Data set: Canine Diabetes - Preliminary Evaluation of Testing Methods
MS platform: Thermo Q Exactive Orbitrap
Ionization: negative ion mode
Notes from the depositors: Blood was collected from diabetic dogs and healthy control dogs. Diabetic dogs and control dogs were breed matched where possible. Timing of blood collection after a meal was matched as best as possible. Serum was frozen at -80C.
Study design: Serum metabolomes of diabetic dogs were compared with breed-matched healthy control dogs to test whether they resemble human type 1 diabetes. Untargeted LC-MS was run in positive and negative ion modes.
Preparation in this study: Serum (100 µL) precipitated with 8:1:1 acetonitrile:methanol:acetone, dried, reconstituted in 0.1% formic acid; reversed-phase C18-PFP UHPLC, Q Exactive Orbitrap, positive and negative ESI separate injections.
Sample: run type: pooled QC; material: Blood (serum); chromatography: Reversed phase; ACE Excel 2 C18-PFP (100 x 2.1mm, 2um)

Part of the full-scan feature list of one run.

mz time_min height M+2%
163.0613 0.83 2.8e5 -
244.0952 0.83 1.3e5 -
211.0822 0.83 1.2e5 -
205.0353 0.83 1.1e5 -
299.0986 0.83 1.0e5 -
162.9777 0.83 5.3e5 -
297.0462 0.83 5.0e5 -
253.0566 0.83 4.7e5 -
216.9966 0.83 2.4e5 -
164.9749 0.83 2.2e5 -
189.0880 0.83 2.1e5 -
84.9507 0.83 2.1e5 -
88.9647 0.83 1.7e5 -
165.0766 0.83 1.7e5 -
220.0825 0.83 9.3e4 -
180.0337 0.83 4.8e5 -
173.0067 0.83 3.5e5 -
269.0875 0.83 3.2e5 -
180.9734 0.83 1.1e5 -
249.0141 0.83 1.1e5 -
281.0512 0.84 7.0e5 8
156.9754 0.84 4.4e5 -
114.0196 0.84 3.6e5 -
131.0098 0.84 2.7e5 -
130.0146 0.84 1.6e5 -
218.9458 0.84 1.6e5 -
277.0540 0.84 1.0e5 -
172.9406 0.84 1.0e5 -
234.9774 0.84 9.1e4 -
97.0040 0.84 4.0e5 -
110.9755 0.84 3.9e5 -
118.0146 0.84 1.4e5 -
152.9862 0.84 1.3e5 -
202.9413 0.84 1.2e5 -
100.0401 0.84 2.6e5 -
166.9245 0.84 1.6e5 -
174.9560 0.85 6.6e5 -
72.9925 0.85 6.2e5 -
306.9254 0.85 4.4e5 -
127.0514 0.85 3.9e5 -
219.0315 0.85 3.0e5 -
187.0189 0.85 1.2e5 -
71.0131 0.85 1.2e5 -
146.9611 0.85 9.4e4 -
239.0771 0.85 3.2e5 -
312.9424 0.85 2.4e5 -
262.9358 0.85 1.7e5 -
219.0985 0.85 1.3e5 -
132.9673 0.85 1.3e5 -
103.0146 0.85 1.2e5 -
255.0721 0.85 9.7e4 -
263.0579 0.85 2.0e5 -
187.0473 0.85 1.7e5 -
341.1087 0.85 1.4e5 -
98.0244 0.85 1.1e5 -
132.0125 0.86 4.2e5 -
239.0408 0.86 3.6e5 -
261.0420 0.86 2.9e5 -
189.0213 0.86 2.5e5 -
247.0266 0.86 2.5e5 -
236.9707 0.86 2.4e5 -
211.0281 0.86 1.8e5 -
431.1039 0.86 3.7e5 -
145.0077 0.86 2.4e5 -
323.0729 0.86 2.0e5 -
280.9974 0.86 1.6e5 -
142.9959 0.86 1.5e5 -
159.0106 0.86 1.2e5 -
115.0148 0.86 9.8e4 -
162.0407 0.86 9.4e4 -
182.0129 0.86 6.7e5 -
377.0855 0.86 2.2e5 41
233.0470 0.86 1.6e5 -
88.9665 0.86 1.5e5 -
455.9718 0.86 1.4e5 -
456.9794 0.86 1.1e5 -
387.1146 0.87 3.3e5 -
222.9353 0.87 1.6e5 -
231.9556 0.87 9.5e4 -
194.9965 0.87 9.1e4 -
237.0494 0.87 3.0e5 -
287.0529 0.87 2.2e5 -
425.0428 0.87 1.4e5 -
100.9878 0.87 1.4e5 -
659.0731 0.87 1.6e5 -
348.9983 0.87 1.2e5 -
276.0664 0.88 1.8e5 -
688.9976 0.88 1.8e5 -
690.0023 0.88 1.4e5 -
270.0282 0.88 1.1e5 -
216.9923 0.88 1.1e5 -
341.0022 0.88 1.0e5 -
427.0203 0.88 1.5e5 -
305.0617 0.88 1.2e5 -
347.0040 0.88 3.9e5 -
568.1558 0.88 1.3e5 -
404.0643 0.88 1.2e5 -
460.0999 0.88 1.0e5 -
660.0414 0.89 4.6e5 12
629.1136 0.89 4.3e5 -
177.0041 0.89 3.8e5 -
658.0679 0.89 2.6e5 -
166.0387 0.89 1.7e5 -
198.0493 0.89 1.7e5 -
760.1830 0.89 9.5e4 -
307.0786 0.89 4.9e5 -
277.1046 0.89 1.8e5 -
762.1597 0.89 1.6e5 -
196.9762 0.89 1.2e5 -
204.9799 0.89 1.2e5 -
634.0905 0.89 1.1e5 -
409.0745 0.89 1.0e5 -
133.0810 0.89 1.0e5 -
134.0280 0.89 9.1e4 -
631.0886 0.89 4.3e5 -
768.1633 0.89 3.0e5 -
553.2212 0.89 1.5e5 -
162.0125 0.89 1.5e5 -
444.1349 0.89 1.3e5 -
791.1111 0.89 1.2e5 -
86.0239 0.89 1.1e5 -
845.3133 0.89 1.0e5 -
792.1193 0.89 1.0e5 -
411.0324 0.89 9.7e4 -
290.0995 0.90 4.4e5 -
138.9706 0.90 2.4e5 -
274.1048 0.90 1.9e5 -
921.2061 0.90 1.2e5 -
752.1919 0.90 1.1e5 -
407.0754 0.90 9.3e4 -
714.2432 0.90 4.1e5 -
217.0830 0.90 3.2e5 -
291.6000 0.90 2.0e5 -
736.2248 0.90 1.9e5 -
342.9860 0.90 1.6e5 -
149.0025 0.90 1.1e5 -
453.1007 0.90 1.0e5 -
158.0459 0.90 7.7e5 -
289.0682 0.90 6.2e5 -
114.0558 0.90 4.6e5 -
143.0825 0.90 3.7e5 -
897.2452 0.90 1.7e5 -
132.9949 0.90 1.7e5 -
314.0345 0.90 1.4e5 -
292.9596 0.90 1.3e5 -
202.0961 0.91 7.2e5 -
340.0005 0.91 4.6e5 -
290.5597 0.91 2.7e5 -
273.0731 0.91 2.3e5 -
86.0239 0.91 1.4e5 -
203.1033 0.91 1.3e5 -
776.1562 0.91 1.3e5 -
231.0617 0.91 1.1e5 -
189.0882 0.91 1.0e5 -
158.1061 0.91 3.0e5 -
627.1370 0.91 2.9e5 -
245.0778 0.91 2.3e5 -
649.0800 0.91 2.0e5 -
157.0979 0.91 1.9e5 -
951.1644 0.91 1.5e5 -
134.9904 0.91 1.4e5 -
246.0861 0.91 1.2e5 -
622.1256 0.91 9.7e4 -
645.0864 0.91 5.6e5 59
174.0406 0.91 1.7e5 -
937.1775 0.91 1.1e5 -
635.0947 0.91 9.5e4 -
913.2120 0.92 1.1e5 -
89.0106 0.92 1.0e5 -
112.0515 0.92 2.0e5 -
157.0367 0.93 3.9e5 -
427.0195 0.93 9.5e4 -
138.0560 0.93 2.2e5 -
188.1040 0.93 9.8e4 -
768.2378 0.93 1.1e5 -
147.0299 0.94 1.3e5 -
97.0040 0.94 9.6e4 -
798.1977 0.94 2.2e5 -
171.0775 0.94 1.2e5 -
566.1412 0.94 9.2e4 -
542.1830 0.94 3.7e5 -
126.0309 0.94 1.8e5 -
501.1938 0.94 1.7e5 -
797.1911 0.94 1.5e5 -
927.3652 0.94 1.0e5 -
490.1374 0.94 9.3e4 -
196.0745 0.95 7.6e5 39
613.2937 0.95 4.9e5 -
703.2895 0.95 2.2e5 -
788.2437 0.95 1.0e5 -
164.0281 0.95 9.9e4 -
280.1408 0.95 9.9e4 -
905.3849 0.95 6.9e5 13
506.1065 0.95 1.8e5 -
368.0832 0.95 9.2e4 -
806.1933 0.95 1.0e5 -
782.2271 0.96 1.4e5 -
564.1659 0.96 1.2e5 -
474.1713 0.96 2.4e5 -
193.0355 0.96 1.5e5 -
